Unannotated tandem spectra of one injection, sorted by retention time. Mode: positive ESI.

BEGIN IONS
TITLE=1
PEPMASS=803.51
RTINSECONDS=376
161.06 7
164.91 7
184.25 7
282.19 11
319.19 8
331.18 8
334.79 9
339.16 8
367.28 9
368.29 13
373.82 7
378.80 8
399.17 8
407.28 8
408.31 9
409.17 9
411.31 13
412.31 7
427.30 9
443.22 8
444.00 8
444.24 9
487.23 100
487.90 11
488.23 67
489.24 20
490.23 12
528.08 8
531.26 66
532.26 17
533.26 25
574.04 10
800.38 8
803.28 8
803.41 55
803.48 11
END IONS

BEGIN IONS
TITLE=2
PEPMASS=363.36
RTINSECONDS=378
112.53 45
132.59 41
132.62 39
149.16 4
195.12 36
195.83 8
196.83 14
226.96 42
248.57 36
281.86 27
294.24 100
295.24 77
295.29 8
295.43 17
297.18 22
310.97 26
359.13 28
361.17 37
363.31 43
END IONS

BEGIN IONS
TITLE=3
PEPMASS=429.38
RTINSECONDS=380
82.48 2
128.88 2
136.92 13
140.83 6
156.93 7
157.67 2
174.96 10
222.88 11
264.81 13
283.82 9
310.19 18
317.14 14
320.04 4
327.58 13
338.91 12
339.17 6
367.13 8
368.13 12
371.87 9
397.78 12
405.97 10
407.73 10
408.17 11
408.27 9
410.19 9
422.78 14
422.96 9
427.30 10
429.32 100
429.42 2
429.48 2
429.72 3
429.75 3
END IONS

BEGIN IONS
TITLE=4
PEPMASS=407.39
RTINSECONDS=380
132.75 16
133.09 12
142.94 17
168.58 5
170.19 12
182.37 19
221.14 16
239.15 10
239.68 8
248.19 17
257.25 17
294.24 41
295.25 11
297.82 9
311.01 14
320.07 9
333.14 16
338.11 12
339.12 15
339.16 100
339.42 8
340.16 20
340.64 5
341.66 5
351.36 5
363.31 9
402.35 9
405.22 12
405.31 19
405.34 13
407.15 13
407.33 42
END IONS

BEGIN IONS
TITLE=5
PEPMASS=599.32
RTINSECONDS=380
104.22 5
112.73 6
193.04 8
226.96 7
273.00 8
295.20 5
358.75 8
407.27 7
411.30 23
421.24 4
429.32 5
431.34 6
444.21 4
452.29 8
484.99 5
487.23 16
520.29 5
531.26 100
531.56 5
532.26 31
533.25 11
533.35 4
534.25 8
535.50 4
541.89 4
566.81 7
597.24 4
597.45 4
599.25 37
599.44 6
END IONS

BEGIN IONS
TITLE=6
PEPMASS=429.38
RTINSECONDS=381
136.92 9
144.31 1
171.21 9
211.03 10
295.11 8
295.24 7
380.49 9
385.29 7
386.13 9
387.21 6
387.40 7
395.30 7
403.15 8
404.15 7
405.16 7
406.37 6
408.16 11
413.45 9
427.63 5
429.32 100
429.44 9
429.74 7
END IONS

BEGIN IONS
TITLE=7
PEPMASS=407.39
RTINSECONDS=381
84.61 26
98.03 22
142.94 23
142.96 40
154.78 17
226.95 23
239.16 46
257.25 17
271.28 27
294.24 31
299.16 20
302.27 23
313.97 18
331.21 27
333.13 25
334.94 12
337.93 28
338.82 16
339.15 100
339.44 7
340.16 59
341.18 23
351.17 7
357.16 26
369.17 21
384.13 12
407.15 30
407.28 17
407.34 49
END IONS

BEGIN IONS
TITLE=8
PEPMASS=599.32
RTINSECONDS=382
75.43 22
105.62 21
142.94 26
184.87 16
196.51 17
213.13 20
216.18 19
240.25 12
268.96 26
271.15 25
317.39 21
365.83 17
372.16 17
400.18 14
407.13 22
411.31 21
411.43 12
411.54 12
427.29 13
451.31 14
484.58 12
487.22 20
491.23 22
518.67 18
528.12 18
529.26 16
531.25 100
531.40 13
531.60 20
532.26 34
533.26 34
533.52 13
551.34 26
589.93 30
599.24 18
599.38 29
END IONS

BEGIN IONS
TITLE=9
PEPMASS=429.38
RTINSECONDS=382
116.97 12
140.14 5
158.98 14
193.26 1
199.13 13
205.54 14
226.96 9
259.15 9
267.44 7
283.63 3
334.96 1
349.11 9
351.99 3
353.16 8
359.14 11
403.14 7
403.17 6
404.15 8
408.16 8
408.96 8
425.78 4
429.25 8
429.32 100
429.38 9
429.43 3
END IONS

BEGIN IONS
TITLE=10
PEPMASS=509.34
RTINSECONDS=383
77.09 4
135.88 5
313.81 4
319.29 4
360.87 5
429.21 5
429.27 4
429.32 100
430.32 42
431.32 12
442.24 4
END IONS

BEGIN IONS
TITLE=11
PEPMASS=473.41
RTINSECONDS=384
113.96 14
126.75 7
145.47 13
158.96 10
163.00 13
231.09 13
243.16 11
245.56 10
252.32 11
254.62 2
254.89 3
256.93 12
305.16 5
318.16 14
322.61 8
339.16 33
340.16 11
342.90 11
376.26 14
390.13 11
393.17 11
394.54 6
403.14 12
404.93 12
407.14 27
408.15 15
409.15 10
409.19 10
410.19 13
428.16 13
430.16 11
468.89 8
471.12 9
471.30 10
473.34 100
473.76 2
END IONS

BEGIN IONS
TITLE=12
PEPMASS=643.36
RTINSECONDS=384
142.94 5
149.40 5
162.50 8
173.11 6
193.04 6
205.28 5
221.08 5
236.70 6
309.13 7
361.29 6
363.93 6
411.31 8
420.90 7
437.19 4
455.33 10
456.33 5
457.13 6
474.35 5
487.26 6
495.34 5
506.18 6
524.64 5
531.71 4
561.34 8
575.15 4
575.28 100
576.17 6
576.29 28
577.29 8
578.27 5
607.37 6
640.43 4
643.27 10
END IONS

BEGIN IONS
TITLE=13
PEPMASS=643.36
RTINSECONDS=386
117.83 18
177.09 10
317.23 14
339.16 19
348.14 13
369.15 14
370.90 11
399.18 12
408.26 12
411.30 8
429.30 15
455.33 39
456.33 13
471.33 15
472.35 19
495.32 11
495.38 9
496.19 8
531.24 16
561.40 21
561.57 11
562.40 14
568.28 8
575.03 16
575.28 100
575.36 9
576.29 18
577.29 24
578.30 12
579.18 9
581.21 8
619.30 14
640.27 10
640.90 11
641.35 13
643.29 14
END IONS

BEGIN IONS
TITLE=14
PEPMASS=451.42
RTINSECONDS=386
133.08 43
135.23 44
142.28 29
142.96 41
151.07 46
177.12 48
238.93 47
259.17 38
339.15 100
339.19 41
340.17 44
341.14 36
364.32 37
369.20 36
373.11 34
413.27 58
449.38 57
451.36 36
END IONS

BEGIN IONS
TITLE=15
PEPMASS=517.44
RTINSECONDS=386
128.97 21
254.97 28
301.08 31
339.15 31
409.28 34
461.07 20
462.67 4
514.27 15
517.36 100
517.48 29
517.78 17
END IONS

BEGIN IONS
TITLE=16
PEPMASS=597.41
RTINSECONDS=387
517.37 100
518.37 22
519.37 9
531.26 10
END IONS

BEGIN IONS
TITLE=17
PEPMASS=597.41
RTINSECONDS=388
517.37 100
518.37 32
519.38 12
531.26 15
END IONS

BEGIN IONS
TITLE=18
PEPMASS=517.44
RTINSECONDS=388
142.29 24
199.09 12
294.26 5
301.14 26
317.17 32
349.17 6
379.91 32
449.12 20
471.77 41
474.51 4
480.49 39
514.15 20
514.26 12
515.46 39
517.37 100
END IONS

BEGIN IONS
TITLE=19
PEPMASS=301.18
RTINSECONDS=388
107.07 18
148.74 11
151.19 18
163.99 21
178.65 8
226.87 6
236.15 11
245.08 12
251.47 13
263.55 3
264.23 18
281.27 20
282.28 17
299.11 14
299.19 10
299.67 6
300.90 4
301.14 100
301.21 27
END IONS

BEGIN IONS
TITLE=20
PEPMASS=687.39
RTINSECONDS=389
163.54 5
209.15 9
237.08 14
265.10 9
280.85 5
301.14 7
309.13 7
342.31 6
352.79 5
499.37 10
500.35 8
500.39 5
515.36 6
531.26 6
540.36 10
558.90 9
561.40 8
575.28 7
580.07 5
605.42 46
605.48 8
605.52 6
606.37 7
606.42 28
607.43 7
619.31 100
619.44 7
620.32 51
621.31 11
622.26 5
625.73 7
638.14 7
651.32 6
667.31 7
685.36 7
687.31 8
END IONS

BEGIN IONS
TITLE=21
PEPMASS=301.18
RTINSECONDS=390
76.96 14
94.73 11
119.56 14
214.00 2
226.22 14
231.10 19
232.90 15
262.12 17
263.13 17
265.13 8
276.26 20
282.29 16
283.29 17
286.57 10
293.03 8
299.16 15
299.22 7
300.89 8
301.14 100
301.19 28
301.28 8
END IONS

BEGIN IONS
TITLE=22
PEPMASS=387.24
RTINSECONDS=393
97.71 4
128.84 27
128.94 34
166.09 28
204.44 14
224.89 16
239.09 16
251.18 17
282.43 18
287.03 10
311.26 15
336.87 5
339.26 13
343.09 19
347.26 18
351.32 9
377.22 24
383.17 28
384.68 34
385.17 27
385.30 19
387.10 19
387.19 100
387.24 26
END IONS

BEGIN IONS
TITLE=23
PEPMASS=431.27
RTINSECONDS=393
151.04 2
163.82 2
177.11 2
226.96 6
268.41 4
276.16 3
283.11 3
285.13 3
287.18 3
296.20 3
331.18 2
333.15 3
365.17 2
375.19 2
380.24 5
380.28 4
380.75 4
380.80 3
381.25 2
389.78 3
397.44 3
403.15 3
423.46 2
429.31 3
431.22 100
431.34 2
END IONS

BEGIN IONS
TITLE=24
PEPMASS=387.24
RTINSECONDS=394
133.07 47
178.00 8
184.58 42
220.35 37
264.15 63
281.95 47
282.81 47
296.22 45
301.14 55
315.30 44
320.87 26
336.22 53
336.71 66
339.34 38
368.36 49
384.50 37
385.28 51
385.59 21
387.19 100
END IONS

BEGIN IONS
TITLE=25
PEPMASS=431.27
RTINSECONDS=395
142.94 5
190.95 3
195.06 5
199.14 6
210.90 4
226.95 9
244.00 5
251.12 5
283.12 5
292.91 4
296.46 6
318.18 4
319.21 4
363.08 3
380.25 14
380.75 5
387.11 5
389.20 2
392.19 3
411.19 3
419.23 3
426.35 3
428.44 2
429.31 4
431.22 100
431.39 3
END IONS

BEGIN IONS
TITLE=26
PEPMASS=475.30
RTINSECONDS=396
88.13 3
133.09 5
142.94 5
224.91 4
233.93 4
239.09 6
243.12 6
279.24 5
288.70 5
296.65 5
303.14 5
310.92 5
360.88 4
367.28 4
409.20 11
410.21 5
417.16 4
424.28 10
424.78 6
424.96 6
425.27 5
459.21 5
471.16 4
471.59 6
472.74 5
473.21 4
473.25 3
473.35 6
475.24 100
475.32 7
475.36 4
475.47 5
END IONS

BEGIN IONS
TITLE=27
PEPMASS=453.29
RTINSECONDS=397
117.09 4
142.02 2
176.26 1
201.11 2
326.15 2
330.63 4
339.29 3
355.20 5
359.24 3
368.25 3
402.26 14
402.75 4
402.81 5
403.25 6
410.18 6
413.27 4
414.28 3
425.75 5
446.64 4
448.10 2
450.72 6
450.99 1
451.21 4
453.23 100
453.59 3
END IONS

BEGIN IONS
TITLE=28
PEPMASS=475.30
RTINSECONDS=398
75.28 6
131.63 8
201.87 6
207.17 6
243.12 7
270.91 6
297.24 6
339.18 8
359.20 6
369.28 5
393.18 7
407.14 7
409.20 7
409.70 11
424.27 10
424.77 10
425.27 6
426.27 7
443.19 7
471.65 3
473.05 4
473.36 6
474.93 6
475.24 100
475.30 9
475.35 8
475.38 3
475.68 4
END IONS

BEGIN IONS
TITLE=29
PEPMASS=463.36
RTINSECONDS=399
101.85 20
117.14 21
227.95 18
239.24 6
319.99 19
341.25 17
372.64 16
372.82 10
385.30 24
413.55 21
424.27 31
424.78 54
425.27 10
425.76 11
431.20 94
431.72 51
432.21 23
435.15 15
460.38 23
461.15 25
461.25 23
463.30 100
463.37 19
463.46 8
END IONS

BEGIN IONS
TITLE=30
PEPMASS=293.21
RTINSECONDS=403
158.96 59
161.18 23
177.26 12
181.09 24
205.78 37
220.88 29
279.08 23
291.19 48
293.17 100
293.21 35
END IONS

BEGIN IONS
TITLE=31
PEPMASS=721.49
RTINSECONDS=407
78.42 10
121.20 6
142.94 9
147.43 6
186.65 6
226.95 6
303.22 7
315.23 7
362.93 7
375.07 7
382.07 9
382.73 7
383.18 100
383.36 8
383.61 7
384.19 15
384.23 5
385.19 11
401.20 7
519.16 5
520.18 5
546.37 8
587.13 8
594.42 6
601.37 10
605.41 11
610.46 7
641.44 6
642.43 8
649.45 11
650.46 7
651.46 7
695.48 6
717.12 6
721.38 8
721.50 5
END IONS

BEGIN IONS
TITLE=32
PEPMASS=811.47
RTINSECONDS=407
136.55 11
142.93 26
143.68 12
174.96 15
181.99 5
191.09 11
191.85 9
223.45 10
265.16 17
339.16 18
342.51 15
365.16 17
383.19 100
383.24 18
383.49 6
383.92 8
384.18 26
384.25 11
385.18 17
386.50 18
387.49 13
499.13 20
501.25 15
519.15 33
527.57 9
529.71 12
606.14 11
675.49 12
677.01 14
743.37 17
745.40 14
761.59 11
764.21 21
805.54 9
809.61 18
811.37 56
END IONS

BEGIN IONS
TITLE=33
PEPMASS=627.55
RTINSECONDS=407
109.50 34
133.09 31
150.73 3
160.22 32
177.11 44
257.24 30
265.16 14
271.19 27
301.27 24
305.17 22
309.19 15
327.20 32
383.19 37
384.18 24
389.33 23
416.27 15
420.88 5
424.89 20
444.89 18
459.28 35
561.37 31
562.40 56
624.12 10
625.33 18
627.47 100
627.61 9
END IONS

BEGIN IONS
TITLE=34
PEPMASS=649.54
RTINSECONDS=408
81.99 3
111.90 2
138.98 2
140.56 2
221.71 2
301.28 2
337.11 3
373.38 2
378.89 2
379.22 2
383.18 2
430.92 2
436.18 2
473.85 2
488.87 2
496.21 2
511.13 2
518.89 2
522.06 4
543.38 2
546.29 2
551.79 2
557.14 2
605.42 2
613.29 3
638.87 2
639.45 1
642.31 2
647.29 2
649.15 2
649.34 1
649.45 100
649.66 1
649.92 2
END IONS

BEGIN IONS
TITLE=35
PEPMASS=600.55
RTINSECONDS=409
80.45 16
91.00 22
149.31 26
176.78 17
178.88 27
203.77 14
205.00 16
276.55 16
277.14 39
279.59 14
304.39 18
309.23 24
312.10 17
359.02 26
360.21 16
372.69 18
376.27 24
383.18 37
384.18 27
390.24 23
397.24 18
399.14 23
415.26 15
424.20 23
517.37 19
531.29 17
535.14 26
549.68 16
574.65 30
583.10 22
583.43 33
583.46 27
584.44 40
585.43 18
598.43 24
600.46 100
END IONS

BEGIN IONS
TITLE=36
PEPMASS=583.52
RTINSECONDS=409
91.27 27
123.38 27
142.94 31
160.46 22
177.11 59
221.14 35
226.97 42
244.89 34
257.24 47
263.13 31
265.17 45
289.15 39
301.28 37
303.15 42
306.16 25
309.21 37
320.28 32
345.30 27
347.73 9
383.19 100
415.27 38
451.17 40
451.20 27
451.41 29
479.98 30
496.39 37
514.75 17
517.38 97
519.15 71
519.23 35
520.64 16
565.33 32
581.34 20
581.44 26
583.42 36
583.46 32
END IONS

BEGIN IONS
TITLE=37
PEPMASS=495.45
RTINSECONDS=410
133.09 100
177.11 55
177.37 24
213.21 31
221.14 34
221.17 24
226.95 31
239.14 36
239.17 38
240.14 22
257.25 59
265.16 38
286.23 27
288.92 26
301.27 50
327.20 71
327.22 28
328.23 8
382.41 6
383.18 26
383.23 31
384.19 37
385.22 24
392.25 18
416.15 30
426.81 31
429.34 15
430.31 31
451.13 12
451.38 29
452.38 27
453.40 38
453.48 6
453.92 13
493.25 31
495.39 59
END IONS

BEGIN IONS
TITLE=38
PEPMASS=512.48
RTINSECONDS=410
76.21 8
134.09 18
154.87 16
177.11 18
180.14 4
213.55 8
214.75 13
221.14 13
226.90 22
253.25 13
282.27 11
288.93 16
301.29 16
327.20 13
328.22 13
377.17 9
379.12 12
383.18 18
384.19 18
384.63 13
400.16 14
407.31 21
451.01 12
492.08 5
495.39 95
495.89 10
496.39 50
496.65 14
497.07 11
497.37 21
498.18 6
499.17 5
499.39 8
510.90 4
512.42 100
512.46 15
END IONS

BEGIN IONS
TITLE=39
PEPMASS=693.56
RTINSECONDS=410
81.82 2
153.91 5
226.95 9
249.72 2
250.13 8
301.27 6
305.20 7
311.29 9
341.27 13
363.04 7
369.50 7
373.02 6
378.12 13
383.18 6
383.21 8
422.28 6
438.50 6
441.28 6
486.20 11
492.07 8
512.39 2
527.79 10
529.44 6
543.04 11
571.72 11
582.79 8
646.09 6
688.64 4
691.38 5
691.42 5
693.30 5
693.47 100
693.57 8
693.62 7
END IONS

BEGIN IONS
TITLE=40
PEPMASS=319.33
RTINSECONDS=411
83.12 10
86.75 11
101.05 18
107.60 6
113.13 12
127.15 19
132.13 9
132.70 8
133.09 28
133.19 6
133.26 8
133.53 5
140.75 9
151.10 100
152.10 12
152.49 8
153.10 15
169.20 9
170.20 11
213.22 12
213.69 11
257.24 8
258.11 6
273.18 14
293.90 17
317.11 13
317.17 7
319.22 26
319.29 53
END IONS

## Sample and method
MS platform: maXis
Preparation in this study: Skin swabs extracted in 50% ethanol, analysed by LC-MS/MS on a Bruker maXis qTOF.
Run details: material: beauty product; run type: standard
Dataset: 3D molecular analysis of skin surface Time Course -man-Face. MS/MS Data
MassIVE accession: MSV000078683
